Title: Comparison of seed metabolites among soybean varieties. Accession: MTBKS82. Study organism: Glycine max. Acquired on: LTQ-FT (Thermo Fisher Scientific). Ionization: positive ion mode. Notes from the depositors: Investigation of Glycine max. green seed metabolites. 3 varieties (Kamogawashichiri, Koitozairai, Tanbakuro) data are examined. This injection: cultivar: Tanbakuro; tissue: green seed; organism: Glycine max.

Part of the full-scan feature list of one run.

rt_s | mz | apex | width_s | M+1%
2333 | 709.464 | 1.1e3 | 29 | -
2335 | 741.517 | 2.8e3 | 90 | -
2335 | 235.174 | 1.7e3 | 21 | -
2335 | 369.752 | 1.7e3 | 98 | -
2335 | 798.566 | 1.5e3 | 15 | -
2335 | 1118.601 | 1.1e3 | 19 | -
2335 | 739.624 | 9.7e2 | 19 | -
2335 | 780.643 | 9.6e2 | 23 | -
2335 | 1123.759 | 8.2e2 | 13 | -
2337 | 738.565 | 3.9e3 | 21 | -
2337 | 738.386 | 1.5e3 | 59 | -
2337 | 714.475 | 1.2e3 | 15 | -
2339 | 810.459 | 1.7e3 | 23 | -
2339 | 1142.660 | 1.5e3 | 15 | -
2339 | 700.491 | 1.4e3 | 43 | -
2339 | 369.232 | 1.4e3 | 23 | 70
2339 | 715.494 | 1.3e3 | 19 | -
2339 | 198.185 | 1.1e3 | 15 | -
2341 | 1119.694 | 3.5e3 | 23 | -
2341 | 740.536 | 2.1e3 | 89 | -
2341 | 738.637 | 1.1e3 | 29 | -
2341 | 1133.796 | 1.0e3 | 10 | -
2341 | 246.164 | 1.0e3 | 23 | -
2341 | 625.302 | 8.6e2 | 10 | -
2343 | 469.354 | 2.4e3 | 122 | -
2343 | 810.371 | 2.3e3 | 78 | -
2343 | 1118.551 | 1.4e3 | 25 | -
2343 | 810.393 | 1.4e3 | 80 | -
2343 | 1102.753 | 1.3e3 | 21 | -
2343 | 738.369 | 1.2e3 | 72 | -
2343 | 625.291 | 8.8e2 | 23 | -
2343 | 610.261 | 8.2e2 | 21 | -
2345 | 235.177 | 2.4e3 | 27 | -
2345 | 609.268 | 1.7e3 | 21 | -
2345 | 739.421 | 1.4e3 | 70 | -
2345 | 781.610 | 1.1e3 | 29 | -
2345 | 610.309 | 1.1e3 | 17 | -
2345 | 1139.572 | 9.9e2 | 23 | -
2345 | 716.542 | 8.5e2 | 17 | -
2347 | 377.041 | 2.4e3 | 25 | -
